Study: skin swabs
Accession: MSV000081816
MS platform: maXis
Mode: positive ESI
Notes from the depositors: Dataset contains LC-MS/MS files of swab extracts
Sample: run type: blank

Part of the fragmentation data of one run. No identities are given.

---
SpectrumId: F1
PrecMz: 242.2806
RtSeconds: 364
mz: [97.1053]
intensity: [100]

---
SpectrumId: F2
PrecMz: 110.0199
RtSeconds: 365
mz: [110.0207, 100.9494, 99.0381, 99.0128]
intensity: [100, 15, 5, 51]

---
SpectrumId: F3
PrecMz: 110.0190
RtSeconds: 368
mz: [110.0208, 108.5173, 99.0264, 98.5764, 98.5127, 90.5064, 89.5079, 87.7981, 87.0050]
intensity: [68, 33, 5, 3, 100, 18, 51, 4, 31]

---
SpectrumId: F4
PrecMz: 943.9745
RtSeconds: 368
mz: [918.9432, 911.2749, 903.0919, 901.9483, 857.4894, 851.9495, 840.9581, 829.9220, 741.0275, 738.6966, 640.2844, 637.0573, 630.0660, 624.2766, 565.1849, 535.9216, 525.4129, 518.8690, 465.6570, 419.7431, 418.7848, 409.9326, 380.8727, 348.0468, 338.0143, 226.1080]
intensity: [28, 58, 51, 68, 17, 58, 35, 67, 100, 44, 37, 67, 18, 74, 61, 19, 69, 36, 34, 40, 74, 54, 75, 47, 54, 75]

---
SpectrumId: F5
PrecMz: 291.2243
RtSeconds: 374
mz: [266.8694, 251.1511, 249.1862, 249.1517, 234.0300, 224.1938, 224.1166, 223.1237, 222.9585, 209.9315, 205.1083, 197.8295, 173.1380, 149.9570, 139.9818]
intensity: [49, 55, 69, 100, 32, 34, 42, 53, 67, 60, 56, 43, 84, 64, 25]

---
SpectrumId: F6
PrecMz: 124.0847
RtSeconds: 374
mz: [124.0863, 113.9687]
intensity: [100, 18]

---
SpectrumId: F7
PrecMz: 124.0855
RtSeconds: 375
mz: [124.0858, 116.9718, 115.9385]
intensity: [100, 13, 6]

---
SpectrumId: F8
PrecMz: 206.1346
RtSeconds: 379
mz: [190.0592, 189.1323, 188.1346, 171.1188, 170.1188, 161.0933, 152.1080, 102.0553]
intensity: [27, 40, 52, 27, 71, 32, 26, 100]

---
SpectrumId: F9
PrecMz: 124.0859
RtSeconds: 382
mz: [124.0883, 113.9607, 107.0654]
intensity: [100, 8, 11]

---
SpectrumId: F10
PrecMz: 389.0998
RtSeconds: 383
mz: [377.1875, 371.2826, 364.0241, 357.0385, 301.0750, 300.0609, 299.0626, 299.0454, 298.0863, 297.0804, 281.9991, 281.0482, 278.0274, 267.0158, 264.0941, 251.0117, 227.0461, 227.0202, 226.0577, 225.0800, 225.0430, 224.0636, 223.0673, 207.0437, 190.0716, 180.0429, 149.0480]
intensity: [16, 12, 25, 13, 12, 10, 14, 11, 17, 17, 13, 23, 5, 20, 8, 24, 19, 18, 28, 19, 29, 31, 100, 22, 22, 13, 31]

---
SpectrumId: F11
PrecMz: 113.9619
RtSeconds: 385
mz: [114.0911, 113.9660, 113.0550]
intensity: [65, 100, 22]

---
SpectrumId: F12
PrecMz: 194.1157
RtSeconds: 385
mz: [194.1167, 177.0945, 172.9764, 153.9349, 80.9501]
intensity: [100, 11, 15, 15, 11]

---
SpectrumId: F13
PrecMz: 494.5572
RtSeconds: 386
mz: [487.7491, 439.9749, 417.1619, 415.1372, 397.1059, 320.0783, 308.7594, 305.9308, 283.1670, 268.8172, 266.7764, 244.0831, 226.0900, 88.9719]
intensity: [57, 49, 59, 75, 27, 65, 64, 100, 27, 61, 57, 35, 95, 93]

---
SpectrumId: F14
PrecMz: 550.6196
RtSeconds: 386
mz: [548.6176, 546.4735, 540.4912, 519.1152, 484.5063, 476.6977, 470.8861, 452.9040, 447.9881, 442.7158, 372.0764, 326.0051, 298.3514, 298.1738, 297.3353, 285.7945, 232.9732, 228.1216, 223.1243, 221.1711, 139.0142, 115.9650]
intensity: [100, 13, 13, 19, 29, 24, 12, 18, 8, 12, 17, 20, 91, 17, 25, 13, 15, 15, 32, 17, 8, 20]

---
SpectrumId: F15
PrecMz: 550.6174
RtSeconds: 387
mz: [548.6124, 547.3970, 538.5328, 537.0016, 523.6841, 515.9462, 509.9906, 489.8304, 461.0765, 455.9288, 442.0002, 413.8863, 404.7628, 380.8792, 368.7178, 344.0297, 300.3470, 299.3422, 298.3442, 228.9173, 228.1253, 221.1572, 212.1214, 196.8634, 154.9932, 142.9414]
intensity: [100, 13, 18, 14, 7, 9, 7, 17, 11, 10, 13, 7, 13, 13, 19, 12, 7, 14, 28, 8, 29, 18, 13, 12, 18, 18]

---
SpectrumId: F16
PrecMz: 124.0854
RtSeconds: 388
mz: [124.0893, 114.9619, 109.0597]
intensity: [100, 8, 12]

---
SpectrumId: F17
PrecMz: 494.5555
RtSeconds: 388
mz: [475.3977, 453.0200, 392.1837, 333.0960, 315.1865, 314.3330, 308.7516, 307.0939, 298.3496, 294.1104, 277.8628, 270.3199, 254.8371, 240.1139, 228.1177, 205.2271]
intensity: [37, 20, 58, 47, 24, 11, 39, 35, 47, 48, 40, 43, 53, 36, 100, 11]

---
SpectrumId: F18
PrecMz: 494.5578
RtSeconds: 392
mz: [494.5649, 452.1038, 451.3806, 433.1469, 411.1522, 394.6726, 366.1176, 364.9979, 307.7998, 290.7757, 287.0746, 270.3180, 270.0096, 228.1266, 223.1509]
intensity: [100, 4, 12, 7, 5, 6, 4, 6, 5, 2, 5, 9, 6, 12, 2]

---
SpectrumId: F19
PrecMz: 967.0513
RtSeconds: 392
mz: [923.0142, 922.4559, 922.0145, 912.6588, 907.4230, 894.6362, 882.9572, 847.7760, 834.7914, 799.0204, 789.9890, 764.9688, 707.8995, 677.9542, 671.9573, 654.9982, 578.0671, 447.1513, 406.9731, 381.9720, 322.7397, 298.1806, 277.1869, 250.8076, 249.9249, 229.9249, 228.1212, 228.0839]
intensity: [19, 14, 100, 6, 6, 8, 10, 9, 7, 14, 18, 11, 7, 13, 11, 11, 7, 11, 18, 12, 12, 12, 18, 11, 17, 12, 10, 21]

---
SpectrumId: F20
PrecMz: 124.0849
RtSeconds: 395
mz: [124.0869, 115.9674, 101.9461]
intensity: [100, 13, 6]

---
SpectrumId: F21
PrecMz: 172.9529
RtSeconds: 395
mz: [172.9532, 149.9404, 131.9330, 129.9959, 128.1007]
intensity: [22, 37, 100, 19, 31]

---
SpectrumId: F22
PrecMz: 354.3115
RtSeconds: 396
mz: [337.0617, 333.3137, 332.3047, 331.2973, 331.2037, 324.3167, 313.2961, 296.2834, 241.0698, 228.1170, 227.1103, 226.0851, 218.9441, 163.1147, 147.0830, 75.0243]
intensity: [11, 26, 83, 100, 24, 21, 14, 35, 7, 70, 42, 22, 7, 27, 14, 40]

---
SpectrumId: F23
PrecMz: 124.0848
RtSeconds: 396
mz: [124.0875, 114.9666, 95.0525]
intensity: [100, 5, 8]

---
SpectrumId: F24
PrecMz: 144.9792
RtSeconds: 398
mz: [144.9803, 142.9925, 131.9621, 121.9659, 104.0050, 103.9607]
intensity: [100, 30, 45, 60, 23, 50]

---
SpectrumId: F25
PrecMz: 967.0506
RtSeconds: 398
mz: [948.3148, 942.3504, 935.3784, 928.5303, 927.5095, 927.3298, 923.0386, 922.9933, 922.8600, 922.0090, 891.8842, 858.9028, 852.4010, 808.0009, 789.9691, 678.7026, 648.5176, 635.9656, 623.8200, 565.9513, 473.0593, 450.9892, 304.0245, 204.0989, 192.1600]
intensity: [6, 3, 5, 5, 10, 3, 12, 13, 7, 100, 8, 8, 7, 9, 9, 6, 5, 12, 3, 8, 3, 10, 3, 3, 9]

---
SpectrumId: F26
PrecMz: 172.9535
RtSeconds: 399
mz: [149.9410, 131.9735, 131.9316]
intensity: [17, 14, 100]

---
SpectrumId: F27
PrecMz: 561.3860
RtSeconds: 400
mz: [520.8101, 513.1736, 510.1771, 501.2562, 488.6837, 416.7193, 362.0216, 358.9844, 353.9928, 324.7710, 310.1478, 307.9219, 283.1465, 208.0951]
intensity: [48, 37, 37, 74, 100, 15, 97, 87, 80, 59, 24, 76, 92, 65]

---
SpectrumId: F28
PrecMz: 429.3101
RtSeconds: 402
mz: [429.3162, 427.3275, 421.0536, 413.3194, 413.2754, 358.6602, 341.2438, 328.1316, 325.0344, 313.9674, 311.1736, 298.9672, 297.2613, 280.8053, 239.0924, 228.1214]
intensity: [100, 20, 21, 23, 11, 6, 22, 22, 26, 20, 10, 20, 20, 24, 23, 37]

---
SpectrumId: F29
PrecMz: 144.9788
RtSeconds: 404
mz: [131.9631, 121.9639]
intensity: [100, 48]

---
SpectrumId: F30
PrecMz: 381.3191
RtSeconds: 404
mz: [340.8824, 321.2674, 321.2462, 283.2591, 247.0106, 219.0005, 189.8626, 165.0730, 162.9662]
intensity: [51, 79, 88, 99, 100, 55, 25, 68, 24]

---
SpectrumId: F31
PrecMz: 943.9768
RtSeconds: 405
mz: [943.9849, 938.2590, 937.5089, 904.9543, 893.4275, 874.9594, 867.8950, 784.3748, 716.6770, 710.8822, 698.7777, 679.7139, 633.7213, 557.9682, 533.0280, 532.5594, 455.7213, 339.7995, 337.1155, 331.2175, 228.1206, 198.9782, 140.0674]
intensity: [100, 19, 18, 22, 15, 16, 13, 9, 5, 12, 5, 22, 9, 19, 12, 19, 20, 16, 20, 24, 19, 5, 18]

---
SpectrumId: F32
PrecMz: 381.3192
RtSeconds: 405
mz: [371.0529, 364.3153, 360.8958, 343.2220, 341.0764, 296.9165, 282.2047, 277.1133, 133.9570]
intensity: [83, 40, 76, 100, 26, 67, 86, 26, 23]

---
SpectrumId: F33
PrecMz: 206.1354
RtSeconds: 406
mz: [206.1378, 189.1351, 188.1346, 170.1194, 133.1782, 117.9532, 76.0751]
intensity: [100, 6, 3, 11, 1, 5, 7]

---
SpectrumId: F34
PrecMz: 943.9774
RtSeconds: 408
mz: [929.3583, 921.9569, 879.8840, 870.7766, 678.3472, 664.8732, 621.7908, 589.2031, 473.0879, 381.8384, 356.9602, 337.0343, 255.9911, 95.0880]
intensity: [32, 34, 16, 65, 20, 72, 81, 20, 27, 74, 93, 75, 48, 100]

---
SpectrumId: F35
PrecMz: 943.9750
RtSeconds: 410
mz: [943.9866, 926.6760, 906.0130, 903.8991, 897.4279, 830.4695, 784.5581, 700.7961, 683.9402, 649.3044, 533.9750, 508.6003, 500.7016, 462.7046, 434.7915, 431.9375, 353.1960, 334.8418, 277.1351, 270.8640, 228.1211, 190.9706]
intensity: [100, 16, 19, 13, 30, 13, 4, 19, 17, 14, 18, 6, 6, 13, 30, 17, 17, 15, 6, 8, 43, 6]

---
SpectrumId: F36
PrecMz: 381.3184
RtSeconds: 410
mz: [371.8539, 365.3164, 358.0413, 348.2782, 327.0390, 267.0005, 254.7549, 244.0856, 226.8365, 213.2168, 213.0494, 211.0779, 200.8994, 198.0049, 177.1102]
intensity: [56, 91, 56, 69, 42, 100, 22, 94, 65, 89, 90, 75, 79, 14, 68]

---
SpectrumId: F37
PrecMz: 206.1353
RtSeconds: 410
mz: [206.1362, 188.1312, 170.1355, 170.1181, 143.1058, 102.0514, 100.9731, 80.9492, 76.0767]
intensity: [100, 13, 8, 12, 5, 2, 4, 6, 2]

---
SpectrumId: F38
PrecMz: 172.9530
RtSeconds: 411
mz: [152.0605, 149.9495, 143.9985, 131.9312]
intensity: [50, 30, 19, 100]

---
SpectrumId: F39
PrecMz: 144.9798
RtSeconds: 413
mz: [144.9834, 131.9592, 131.9424, 121.9666, 104.0074, 103.9542]
intensity: [100, 33, 13, 26, 24, 11]

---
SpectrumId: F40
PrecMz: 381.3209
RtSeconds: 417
mz: [363.3252, 359.7677, 343.1561, 340.1849, 316.1087, 288.0564, 210.9652, 154.0611, 140.0703, 133.9319]
intensity: [48, 96, 94, 53, 79, 92, 100, 23, 97, 61]

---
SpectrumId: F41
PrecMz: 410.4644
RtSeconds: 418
mz: [391.3428, 353.2809, 351.9057, 304.9669, 252.2685, 244.0656, 243.9292, 242.8660, 228.1218, 214.9311, 176.0559, 160.1472, 154.8801]
intensity: [89, 21, 100, 89, 51, 20, 47, 30, 99, 90, 23, 23, 100]

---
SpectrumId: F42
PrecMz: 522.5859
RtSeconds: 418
mz: [520.5865, 520.0404, 461.8290, 460.9695, 445.3302, 391.9225, 352.9068, 339.0261, 333.7539, 326.1006, 324.7336, 317.1270, 305.8207, 298.3406, 271.3171, 266.9605]
intensity: [92, 94, 100, 43, 36, 76, 72, 70, 94, 19, 64, 64, 66, 81, 94, 46]

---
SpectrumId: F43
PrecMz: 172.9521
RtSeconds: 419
mz: [172.9505, 157.0713, 155.1439, 149.9402, 141.9843, 132.0013, 131.9307, 116.9698, 92.9020, 91.9027]
intensity: [10, 16, 19, 18, 17, 19, 100, 16, 21, 13]

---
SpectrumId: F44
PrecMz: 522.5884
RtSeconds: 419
mz: [522.5943, 520.5734, 507.2647, 487.0305, 400.9564, 354.8850, 347.1668, 328.7575, 323.8762, 318.8514, 302.7207, 302.1585, 299.3488, 298.3462, 298.0320, 228.1126, 156.8919, 154.8934]
intensity: [100, 19, 8, 8, 6, 8, 8, 10, 2, 4, 11, 9, 12, 9, 9, 13, 15, 11]

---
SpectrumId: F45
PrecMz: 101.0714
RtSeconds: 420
mz: [101.0733, 90.5595, 83.0834]
intensity: [100, 34, 8]

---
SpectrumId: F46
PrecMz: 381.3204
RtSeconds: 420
mz: [381.3253, 379.2755, 363.3279, 342.2397, 319.8771, 315.1691, 254.8131, 248.7988, 112.0425]
intensity: [100, 5, 6, 7, 9, 6, 9, 4, 7]

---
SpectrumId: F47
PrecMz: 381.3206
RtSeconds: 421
mz: [364.3390, 363.3289, 345.2609, 336.8677, 327.0820, 323.1433, 296.2039, 266.0662, 223.9087, 196.8689, 173.1109, 150.9350]
intensity: [57, 73, 100, 14, 62, 38, 73, 48, 48, 40, 50, 70]

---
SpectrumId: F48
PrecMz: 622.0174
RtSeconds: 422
mz: [620.4437, 619.3906, 539.9997, 477.9980, 475.9981, 441.2554, 415.9738, 413.9764, 411.9867, 411.9601, 396.7438, 356.9460, 351.9597, 349.9683, 338.0199, 334.9511, 329.9520, 326.1756, 315.0194, 291.1972, 270.9239, 254.9916, 244.0890, 228.1185, 227.9339, 208.9660, 208.8142, 186.9622]
intensity: [22, 32, 50, 59, 30, 30, 100, 35, 30, 41, 39, 36, 32, 36, 24, 51, 22, 36, 41, 45, 40, 53, 28, 51, 32, 39, 28, 23]

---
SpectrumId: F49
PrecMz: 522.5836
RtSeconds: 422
mz: [507.4023, 501.6664, 487.7480, 461.2800, 461.0668, 406.9849, 401.9969, 354.9937, 316.7864, 314.0008, 286.0803, 285.1488, 277.8083, 270.3152, 256.1095, 214.0805, 113.1340]
intensity: [86, 29, 37, 44, 84, 71, 100, 56, 45, 54, 63, 14, 52, 61, 69, 69, 83]

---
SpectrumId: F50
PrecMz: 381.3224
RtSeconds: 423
mz: [369.9477, 364.3147, 340.7950, 339.9793, 310.7058, 255.9660, 241.2145, 234.1024, 221.0393, 220.9065, 209.9858, 174.9595, 137.0766]
intensity: [17, 46, 59, 74, 17, 64, 62, 67, 59, 11, 18, 100, 17]

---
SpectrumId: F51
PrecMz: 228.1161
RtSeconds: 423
mz: [228.1189, 222.2760, 209.1130, 189.1235, 187.8878]
intensity: [100, 2, 11, 9, 4]
